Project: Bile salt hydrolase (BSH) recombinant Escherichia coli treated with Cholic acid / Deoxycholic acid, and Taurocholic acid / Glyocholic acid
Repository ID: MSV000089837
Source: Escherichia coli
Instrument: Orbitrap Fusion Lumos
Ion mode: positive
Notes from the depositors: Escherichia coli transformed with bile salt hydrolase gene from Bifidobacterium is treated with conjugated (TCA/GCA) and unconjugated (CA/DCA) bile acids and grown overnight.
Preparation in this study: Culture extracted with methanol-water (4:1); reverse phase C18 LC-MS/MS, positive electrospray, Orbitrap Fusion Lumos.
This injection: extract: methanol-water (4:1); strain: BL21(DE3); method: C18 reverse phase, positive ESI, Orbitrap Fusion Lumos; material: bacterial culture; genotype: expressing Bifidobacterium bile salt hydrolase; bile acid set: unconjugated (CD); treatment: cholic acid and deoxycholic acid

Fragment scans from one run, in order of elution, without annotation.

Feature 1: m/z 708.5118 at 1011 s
251.0482 2
327.0799 31
383.1430 17
439.2059 10
495.2689 31
551.3318 24
607.3948 35
663.3904 2
663.4141 2
663.4574 100
708.5157 13

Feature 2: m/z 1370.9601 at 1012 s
148.0630 7
148.0686 8
148.0736 10
148.0789 17
148.0846 14
148.0897 11
148.0949 9
148.1001 6
327.0784 52
383.1406 34
439.2036 23
495.2663 38
551.3287 59
607.3914 43
663.4538 100
705.3310 6
708.5114 48
777.6325 6

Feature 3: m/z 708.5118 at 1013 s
312.8597 4
327.0792 7
328.0833 9
329.0851 5
383.1419 5
384.1465 4
385.1498 6
440.2075 6
441.2113 7
495.2674 4
496.2718 27
497.2750 32
552.3352 15
553.3380 26
608.3965 8
609.4012 30
664.4595 7
665.4640 100

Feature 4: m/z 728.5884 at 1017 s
89.0600 45
133.0864 42
177.1138 24
187.1595 25
190.0846 22
303.8501 23
353.7085 24
382.7303 30
408.9585 22
416.9707 22
424.0961 23
448.9081 24
476.1722 23
519.4357 24
652.5123 26
687.4456 38
711.5644 58
728.5922 100

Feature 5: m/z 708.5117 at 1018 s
87.9499 4
137.1047 3
143.1133 4
210.2475 4
289.0443 4
327.0799 36
383.1428 19
406.7619 4
432.4778 4
439.2057 14
495.2686 78
537.1354 4
551.3315 54
586.5369 5
607.3948 37
663.4573 100
708.5148 12

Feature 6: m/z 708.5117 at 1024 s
143.1563 7
155.9733 6
213.2675 7
248.1394 7
327.0798 30
347.1498 7
383.1427 19
439.2056 32
479.4019 6
495.2685 77
551.3318 72
575.2015 6
581.9775 8
602.9652 7
607.3943 45
637.3837 7
663.4573 100
708.5147 9

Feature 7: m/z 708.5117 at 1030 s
233.9590 7
279.1026 6
326.9626 6
327.0800 31
335.1817 5
383.1428 17
433.1299 6
439.2057 17
495.2688 100
551.3317 59
588.9076 7
607.3948 36
643.0438 6
663.4574 86
708.5151 7

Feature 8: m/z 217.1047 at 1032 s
68.9248 4
74.9648 4
99.9779 4
130.9853 4
139.8215 4
148.0466 5
148.0616 5
148.0669 9
148.0720 11
148.0771 15
148.0828 18
148.0879 10
148.0931 9
148.0983 7
167.9512 4
170.0045 4
211.1871 4
217.1047 100

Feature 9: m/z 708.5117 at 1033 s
132.0281 6
327.0800 32
373.0068 5
380.7554 6
383.1426 10
439.2060 14
495.2686 49
512.1268 6
533.1141 5
551.3320 33
607.3942 34
663.4570 100
708.5121 10

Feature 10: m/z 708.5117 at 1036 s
148.0583 5
148.0631 10
148.0687 10
148.0739 13
148.0796 20
148.0852 15
148.0905 13
148.0958 7
148.1010 9
327.0799 17
383.1421 11
439.2058 6
460.4146 5
495.2686 45
551.3314 36
607.3946 38
663.4570 100
708.5162 16

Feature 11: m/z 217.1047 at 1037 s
73.0547 4
114.9107 5
148.0613 5
148.0829 20
148.0935 12
149.9931 5
153.0034 4
167.9413 5
217.1046 100

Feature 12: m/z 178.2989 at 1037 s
52.9634 16
69.9478 17
121.0885 30
134.0963 100
135.1042 17
149.1199 66
150.1810 15
163.1357 27
165.9426 15
170.8096 20

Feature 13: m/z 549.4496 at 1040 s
151.9073 3
160.8724 2
497.7780 3
543.5673 3
544.0539 3
549.4490 100

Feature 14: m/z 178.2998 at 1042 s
115.0547 13
121.0885 24
134.0964 100
149.1199 43

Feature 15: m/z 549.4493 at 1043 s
83.9116 3
84.0305 3
111.8638 3
141.8367 3
148.0577 4
148.0630 5
148.0681 8
148.0732 9
148.0785 12
148.0842 11
148.0894 7
148.0945 8
148.0996 5
148.1054 3
148.1194 3
176.9449 3
261.0172 4
549.4492 100

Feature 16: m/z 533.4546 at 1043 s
72.0859 3
75.1047 3
104.8800 3
104.9977 3
127.9855 3
230.2408 3
281.3142 3
293.9005 3
309.3259 3
439.9968 3
533.4540 100

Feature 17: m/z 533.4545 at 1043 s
80.1001 76
86.1024 93
94.8616 75
99.9250 64
105.8612 78
125.0193 74
132.9168 75
225.2475 71
234.2360 83
248.7522 81
256.1391 86
282.0419 100
295.0830 82
374.1643 78
379.9046 87
455.9508 78

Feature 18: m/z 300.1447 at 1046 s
72.9283 4
93.0573 7
106.0650 26
148.0793 17
148.1161 5
155.9399 4
242.7663 4
300.1446 100

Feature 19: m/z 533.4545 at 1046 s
103.1246 2
150.8644 2
203.8202 2
203.9559 2
356.4273 2
400.3544 2
467.2004 2
533.4540 100

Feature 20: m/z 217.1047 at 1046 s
65.9130 4
74.0662 4
80.0589 4
115.9007 4
121.0725 4
148.0580 5
148.0680 9
148.0779 19
148.0987 7
168.1673 4
175.1216 4
210.9091 4
217.1047 100

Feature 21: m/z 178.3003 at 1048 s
52.0331 13
74.1056 13
98.9389 13
102.0763 13
121.0885 25
134.0964 100
149.1197 37
153.8494 13
163.1358 16

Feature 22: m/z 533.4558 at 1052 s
78.9897 2
92.9130 2
94.9911 2
118.9093 2
132.1520 2
155.1510 2
197.9742 2
227.2622 2
243.1585 2
253.2992 2
368.4182 2
485.6671 2
533.4539 100

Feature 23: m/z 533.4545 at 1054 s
83.9012 3
87.9864 3
90.9168 3
94.9238 3
95.9810 3
110.9725 3
111.8431 3
116.9378 3
163.0908 3
165.8846 3
168.1609 3
170.9786 3
187.1924 3
533.4537 100

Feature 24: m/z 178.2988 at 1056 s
53.0191 11
54.9052 13
68.9790 13
70.9655 13
85.8636 11
106.1420 12
134.0964 100
148.0591 16
148.0642 19
148.0695 27
148.0740 33
148.0791 63
148.0845 47
148.0895 32
148.0943 27
148.0991 18
149.1199 37
163.1357 26

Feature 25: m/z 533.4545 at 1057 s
79.9935 3
82.9151 3
122.1059 4
132.9213 3
149.1519 3
152.1692 3
284.9748 4
362.1130 3
364.2303 3
365.6701 3
533.4543 100

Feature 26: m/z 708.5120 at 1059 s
148.0638 12
148.0690 16
148.0741 16
148.0797 27
148.0853 17
148.0905 15
148.0957 13
148.1009 7
327.0800 23
383.1432 21
425.9214 6
495.2689 41
511.0667 6
551.3314 35
607.3948 36
643.7439 7
663.4572 100
708.5106 10

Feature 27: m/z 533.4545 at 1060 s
84.9932 4
183.1761 4
203.1123 4
210.1272 4
215.9592 4
285.8504 5
349.6784 5
401.2236 4
472.5112 5
533.4545 100

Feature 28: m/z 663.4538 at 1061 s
232.2955 6
251.0477 6
327.0782 68
353.2861 5
366.9571 5
383.1411 24
396.4207 5
430.1295 5
439.2030 29
441.9364 5
456.9180 5
493.6511 5
495.2660 100
551.3289 45
573.2722 5
581.2613 5
607.3912 66
663.4541 57

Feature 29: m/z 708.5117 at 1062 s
95.9575 5
108.8633 6
129.1030 6
142.1452 6
158.0316 6
175.1317 6
281.0442 6
327.0800 28
383.1431 22
439.2058 17
453.3836 6
495.2687 68
551.3321 46
607.3937 44
663.4571 100
681.7500 6
708.5142 11

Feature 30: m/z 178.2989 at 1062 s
58.0132 19
78.0683 15
121.0882 14
131.9194 17
134.0963 100
149.1198 59
163.1355 26

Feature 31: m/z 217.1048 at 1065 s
76.0562 6
103.0163 6
148.0384 7
148.0682 16
148.0786 24
148.1240 6
166.8051 6
177.0320 5
217.1048 100

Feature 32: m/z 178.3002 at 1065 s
134.0963 100
135.1044 16
149.1196 38
163.1355 18

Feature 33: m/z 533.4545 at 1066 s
123.1521 4
149.0021 4
150.1527 5
187.9465 4
192.8634 5
246.9312 5
341.2718 4
443.3005 5
533.4541 100

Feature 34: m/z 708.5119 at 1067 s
98.0932 4
138.9805 5
149.1887 5
149.8950 4
173.0585 4
211.9513 5
215.9662 5
225.8948 5
327.0799 13
383.1432 12
439.2062 13
480.0068 5
495.2686 62
551.3319 33
607.3945 36
662.8624 5
663.4576 100
708.5146 9

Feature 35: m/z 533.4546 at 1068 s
76.9601 5
84.0046 5
106.9634 5
229.8519 6
249.1825 5
351.2505 6
361.2862 6
379.8313 5
491.2958 6
533.4546 100

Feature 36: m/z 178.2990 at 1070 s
81.9849 14
82.0986 11
108.9075 14
121.0887 20
134.0964 100
148.0596 21
148.0647 22
148.0703 34
148.0757 50
148.0816 63
148.0873 37
148.0926 34
148.0980 22
148.1127 16
149.1198 41
163.1354 18

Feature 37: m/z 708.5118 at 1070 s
90.0039 7
106.8463 6
108.9758 7
168.8787 6
327.0801 20
383.1424 19
406.9365 7
429.4839 7
439.2055 19
463.5194 7
495.2688 80
551.3318 59
570.3946 6
607.3949 38
663.1508 6
663.4572 100
669.9531 7
708.5131 13

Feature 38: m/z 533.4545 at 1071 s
79.8733 5
89.8977 5
92.9261 5
106.0496 5
106.0544 4
133.1406 6
212.8565 5
229.1943 5
355.3169 5
391.1004 5
499.8232 6
533.4543 100

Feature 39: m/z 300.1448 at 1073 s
87.1120 5
93.0572 9
95.0888 5
106.0650 32
128.0330 5
148.0793 23
167.8055 5
221.2737 6
300.1446 100

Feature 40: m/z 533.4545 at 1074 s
73.0120 5
88.9050 5
108.1095 5
157.1474 5
160.8303 5
235.8316 5
322.3929 5
330.0589 6
350.8031 6
446.7209 5
452.1600 5
457.3914 6
533.4542 100

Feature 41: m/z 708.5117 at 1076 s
120.1277 6
327.0801 16
348.7867 5
358.9963 6
364.8830 5
377.8490 5
383.1421 12
430.0117 6
439.2044 12
495.2687 46
551.3316 34
571.6978 5
607.3942 38
609.2540 5
641.1680 5
656.4761 5
663.4570 100
708.5140 11

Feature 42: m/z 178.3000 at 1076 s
86.9329 13
102.1065 14
134.0963 100
149.1197 36
163.1357 23

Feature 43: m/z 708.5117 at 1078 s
167.0533 6
193.1235 5
226.8576 5
247.1791 5
251.0475 6
256.8101 5
281.0993 6
314.7345 6
327.0799 33
383.1428 20
439.2051 11
495.2686 33
551.3318 27
607.3946 33
610.0579 7
624.3670 5
663.4572 100
708.5148 13

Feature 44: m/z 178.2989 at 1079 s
63.9491 15
68.9406 13
79.8861 11
105.1114 11
121.0886 16
134.0964 100
146.1561 12
148.8253 13
149.1199 38
163.1355 23

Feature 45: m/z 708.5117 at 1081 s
116.8869 5
157.9333 7
252.1330 7
273.9818 7
327.0798 40
363.9048 6
383.1430 17
439.2057 15
495.2687 73
551.3315 56
584.8281 6
607.3949 39
663.4571 100
668.1164 6
708.5129 12

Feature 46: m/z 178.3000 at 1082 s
70.8768 11
78.9284 12
117.1501 12
121.0884 19
134.0964 100
135.1045 12
140.9050 13
149.1199 41
163.1356 26

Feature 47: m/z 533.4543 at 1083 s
100.0036 8
109.8903 11
115.8894 7
123.1219 8
370.4192 9
499.9969 9
533.4543 100

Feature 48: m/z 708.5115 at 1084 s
81.1106 4
112.0312 4
141.9282 3
144.0320 4
287.0630 4
298.9351 4
317.9380 4
327.0798 35
383.1428 15
439.2058 18
495.2687 44
551.3315 23
607.3942 33
608.8459 4
631.3026 4
663.4568 100
708.5137 8

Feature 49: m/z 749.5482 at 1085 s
148.0637 6
148.0690 10
148.0742 12
148.0799 18
148.0860 13
148.0914 13
148.0964 10
148.1022 6
220.8392 5
299.7121 5
304.8836 5
321.9165 5
402.4583 5
444.8994 5
547.5157 6
641.5968 6
651.9935 5
749.5478 100

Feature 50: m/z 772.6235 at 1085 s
86.1069 48
111.9563 53
115.0353 47
137.1035 72
143.1866 69
151.8448 76
153.8344 65
156.9663 78
187.1789 69
282.1523 78
297.1418 99
375.0184 81
391.1820 100
459.5546 95
502.2802 75
590.3342 92

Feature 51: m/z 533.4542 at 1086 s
72.8944 6
148.0456 6
148.0562 9
148.0607 6
148.0668 12
148.0720 16
148.0772 23
148.0831 25
148.0884 16
148.0938 12
148.0994 8
148.1044 7
148.1141 7
238.1568 6
238.9242 6
353.2130 6
496.0029 6
533.4542 100

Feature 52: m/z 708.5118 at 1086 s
266.1896 3
327.0806 21
364.3243 4
383.1439 17
411.9879 3
437.0325 3
439.2065 12
474.4672 4
488.0966 4
488.3455 4
495.2695 56
546.9205 4
551.3326 40
607.3953 34
663.4582 100
708.5153 10

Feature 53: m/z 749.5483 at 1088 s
112.0572 4
112.0766 4
135.1733 5
158.0163 6
160.1324 6
169.0558 5
198.9621 6
209.1494 7
215.8969 6
215.9060 6
216.0395 6
298.6956 7
365.8999 7
398.9219 7
443.0739 7
526.0742 7
735.6763 9
749.5482 100

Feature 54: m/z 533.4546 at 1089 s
72.8981 6
255.8942 5
307.1671 7
348.3484 7
400.3320 6
533.4542 100

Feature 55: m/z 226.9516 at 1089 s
54.9232 6
56.0535 7
60.0737 6
90.9766 100
101.9644 7
130.8409 8
148.0632 9
148.0682 18
148.0734 16
148.0786 27
148.0843 26
148.0893 15
148.0946 11
148.0999 10
148.1047 7
148.1346 8
158.9641 15
181.1301 6

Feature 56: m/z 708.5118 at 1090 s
87.1107 3
91.9697 4
98.9432 4
162.2044 4
263.3075 4
314.0787 4
327.0798 52
361.8556 4
383.1430 30
439.2055 18
485.6942 4
495.2686 63
519.9712 4
551.3315 41
607.3947 36
611.0803 4
663.4572 100
708.5155 11

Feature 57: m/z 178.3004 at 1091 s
95.8599 14
105.8907 12
121.0884 23
124.0714 13
134.0963 100
134.8687 13
149.1199 23
163.1354 27

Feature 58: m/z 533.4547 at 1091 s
78.0399 7
88.1015 6
94.0706 6
96.0080 6
142.8194 5
165.8443 6
230.8107 6
233.9479 6
247.8406 7
271.7835 6
284.0452 7
402.9472 6
533.4543 100

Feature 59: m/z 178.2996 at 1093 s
56.0031 12
66.9310 11
79.0468 12
82.0304 11
112.1272 11
121.0886 26
125.8626 12
127.1195 11
134.0964 100
149.1198 46
156.0013 12
163.1354 15

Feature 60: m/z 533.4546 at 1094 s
72.9866 5
78.0912 6
79.9073 6
130.0374 6
148.0563 7
148.0670 13
148.0724 16
148.0779 27
148.0838 25
148.0894 18
148.0947 13
148.0998 7
148.1633 6
216.9784 7
361.0908 6
446.3174 7
533.4545 100

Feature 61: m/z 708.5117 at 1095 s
107.9223 2
108.0595 2
134.0842 2
172.8102 2
327.0788 24
347.8124 2
370.3661 2
383.1415 10
439.2043 9
495.2666 43
551.3292 34
581.1754 3
607.3915 36
633.4119 2
663.4539 100
663.4970 3
708.5115 11

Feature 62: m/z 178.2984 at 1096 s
52.0824 13
89.1137 12
106.8759 14
107.8444 13
117.0392 14
121.0886 26
124.9105 13
134.0963 100
149.1198 45
163.1351 22
166.0944 14

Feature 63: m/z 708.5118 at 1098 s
84.9538 2
132.8428 2
176.9506 2
315.3928 2
317.3268 2
327.0799 22
383.1429 12
383.6639 2
401.2066 2
439.2057 12
495.2688 57
551.3316 41
607.3945 34
614.5743 2
663.4571 100
708.5156 11

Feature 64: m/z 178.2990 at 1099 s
68.9522 11
116.9359 9
121.0885 23
134.0963 100
135.1046 11
148.0445 10
148.0499 10
148.0645 19
148.0698 28
148.0748 31
148.0804 52
148.0858 34
148.0909 30
148.0962 22
148.1011 15
149.1199 43
163.1356 10

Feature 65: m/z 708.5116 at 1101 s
98.0016 3
154.9484 3
164.9080 2
187.8952 3
215.7698 3
311.1666 3
315.9470 2
327.0797 27
362.3471 2
373.3642 2
383.1427 18
428.7905 3
439.2057 13
495.2685 63
551.3315 44
607.3942 43
663.4569 100
708.5151 12

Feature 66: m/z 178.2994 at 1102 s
50.0508 10
54.0157 8
60.9680 11
78.9286 10
83.9969 9
87.8742 9
109.0122 10
119.1143 10
134.0963 100
149.1198 42
159.9689 10
163.1352 20

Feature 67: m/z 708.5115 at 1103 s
97.9638 3
128.0977 4
197.8202 4
254.2465 4
327.0797 33
354.7930 3
383.1426 15
384.4148 3
439.2055 17
479.0195 4
495.2686 100
508.9440 4
519.1320 4
551.3315 59
607.3946 46
663.4570 98
675.1529 4
708.5143 13

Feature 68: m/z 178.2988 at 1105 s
61.9239 15
74.0773 15
91.9622 16
118.9122 12
121.0885 22
134.0963 100
143.9845 14
149.1197 58
163.1357 15

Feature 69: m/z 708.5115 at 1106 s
91.0831 2
94.9576 2
276.0132 2
293.1488 2
327.0787 27
333.4148 2
339.9105 2
358.1370 2
383.1413 16
417.3614 2
439.2041 11
476.7314 2
495.2662 58
529.6466 2
551.3289 43
607.3915 39
663.4537 100
708.5112 11

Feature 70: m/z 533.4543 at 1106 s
114.9752 6
148.0577 6
148.0627 9
148.0680 13
148.0733 15
148.0790 23
148.0850 22
148.0904 16
148.0959 13
148.1014 8
148.1063 8
148.1431 6
198.0208 7
229.8153 6
250.2671 6
306.9844 6
458.9087 6
533.4539 100

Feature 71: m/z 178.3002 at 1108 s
52.9083 10
56.0639 11
58.0209 10
62.0319 11
65.0248 13
77.8976 11
88.1197 12
121.0886 26
126.9285 13
134.0963 100
135.1042 15
149.1198 24
163.1355 16

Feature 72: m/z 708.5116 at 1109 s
142.0652 3
182.9911 3
229.0565 3
250.9882 3
277.8200 3
327.0798 31
383.1428 16
439.1835 3
439.2057 11
495.2686 42
545.3459 3
551.3319 37
598.0833 3
607.3943 30
663.4572 100
674.3890 3
693.9550 3
708.5151 12

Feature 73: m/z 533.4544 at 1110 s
72.9756 5
74.9568 5
112.8946 6
148.0614 8
148.0665 11
148.0721 14
148.0773 24
148.0830 20
148.0887 15
148.0941 16
148.0990 5
363.0089 5
474.5745 5
491.2373 7
523.5367 6
533.4545 100

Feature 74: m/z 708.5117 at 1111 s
91.9934 3
108.0371 3
114.0906 3
195.2005 3
251.0479 4
280.8005 4
327.0798 38
328.9292 4
383.1430 24
439.2055 21
495.2686 81
551.3316 57
607.3943 29
663.4570 100
708.5132 9
